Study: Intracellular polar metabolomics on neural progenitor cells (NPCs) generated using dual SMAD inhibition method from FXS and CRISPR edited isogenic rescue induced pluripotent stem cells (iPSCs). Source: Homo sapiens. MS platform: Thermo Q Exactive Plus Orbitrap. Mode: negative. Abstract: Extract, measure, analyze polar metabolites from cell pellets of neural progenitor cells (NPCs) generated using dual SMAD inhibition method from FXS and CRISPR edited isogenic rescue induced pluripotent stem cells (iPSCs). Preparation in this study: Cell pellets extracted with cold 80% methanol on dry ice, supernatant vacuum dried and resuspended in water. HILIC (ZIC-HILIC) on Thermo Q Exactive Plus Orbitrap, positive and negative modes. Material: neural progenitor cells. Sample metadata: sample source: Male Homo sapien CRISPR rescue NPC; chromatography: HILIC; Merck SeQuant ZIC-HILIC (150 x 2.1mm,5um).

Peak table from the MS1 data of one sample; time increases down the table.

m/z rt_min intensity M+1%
114.027 8.90 1.1e5 -
94.976 8.90 1.0e5 -
176.057 8.90 8.9e4 -
181.050 8.90 8.1e4 -
158.071 8.90 7.5e4 -
171.006 8.93 6.1e5 12
195.050 8.93 2.7e5 -
334.126 8.93 2.5e5 12
173.008 8.93 2.3e5 -
123.901 8.93 1.3e5 -
94.992 8.93 8.9e4 -
192.087 8.95 2.4e5 -
217.083 8.95 1.2e5 -
215.067 8.95 1.1e5 -
165.018 8.95 1.1e5 -
236.077 8.95 1.0e5 -
137.939 8.95 8.8e4 -
269.089 8.95 8.2e4 -
154.946 8.98 6.6e5 -
129.031 8.98 4.8e5 -
237.124 8.98 3.5e5 -
233.078 8.98 1.6e5 -
247.094 8.98 1.3e5 -
174.954 8.98 1.2e5 -
208.934 8.98 1.2e5 -
134.042 8.98 1.1e5 -
140.071 8.98 1.0e5 -
154.061 8.98 8.7e4 -
143.070 8.98 8.6e4 -
185.154 8.98 8.4e4 -
132.042 8.98 7.9e4 -
308.099 8.98 4.2e5 11
232.924 8.98 1.8e5 -
248.983 8.98 8.2e4 -
226.996 8.98 8.1e4 -
90.970 9.00 4.1e5 -
454.572 9.00 2.1e5 33
173.957 9.00 1.8e5 -
203.067 9.00 1.8e5 -
119.024 9.00 1.7e5 -
135.055 9.00 1.2e5 -
158.046 9.00 1.1e5 -
89.013 9.00 9.7e4 -
147.055 9.00 8.4e4 -
254.698 9.00 7.8e4 -
199.061 9.00 7.6e4 -
112.039 9.02 8.4e5 6
71.012 9.02 5.2e5 -
91.029 9.02 5.1e5 -
259.023 9.02 4.0e5 -
273.038 9.02 3.3e5 9
190.017 9.02 2.3e5 -
106.980 9.02 1.8e5 -
337.000 9.02 1.1e5 -
139.006 9.02 1.0e5 -
152.034 9.02 9.7e4 -
119.060 9.02 9.3e4 -
108.055 9.02 9.1e4 -
150.030 9.02 8.0e4 -
152.046 9.02 7.8e4 -
209.056 9.02 7.5e4 -
346.056 9.03 1.2e5 13
328.981 9.03 1.2e5 16
401.006 9.03 8.8e4 -
83.012 9.05 4.8e5 -
157.013 9.05 4.7e5 -
487.101 9.05 4.4e5 16
103.039 9.05 4.0e5 -
251.004 9.05 2.0e5 -
466.002 9.05 1.7e5 22
194.905 9.05 1.4e5 -
191.997 9.05 1.2e5 -
504.000 9.05 1.2e5 18
243.099 9.05 1.2e5 -
76.990 9.05 8.7e4 -
170.045 9.05 7.9e4 -
447.992 9.05 7.6e4 -
429.058 9.05 7.6e5 11
260.024 9.05 1.1e5 -
323.029 9.07 5.6e5 9
313.044 9.07 2.3e5 11
609.083 9.07 1.9e5 -
261.038 9.07 1.2e5 -
268.050 9.07 1.0e5 -
103.998 9.07 1.0e5 -
117.054 9.07 8.4e4 -
86.032 9.07 8.4e4 -
180.066 9.07 7.6e4 -
684.052 9.08 2.8e5 29
342.956 9.08 8.7e4 -
192.017 9.09 1.6e5 -
120.995 9.09 1.0e5 -
617.060 9.09 9.9e4 54
494.047 9.09 8.6e4 -
288.006 9.09 8.3e4 -
182.996 9.09 7.5e4 -
345.023 9.10 1.6e5 11
265.148 9.10 1.2e5 13
280.104 9.12 4.3e5 14
628.058 9.12 2.0e5 -
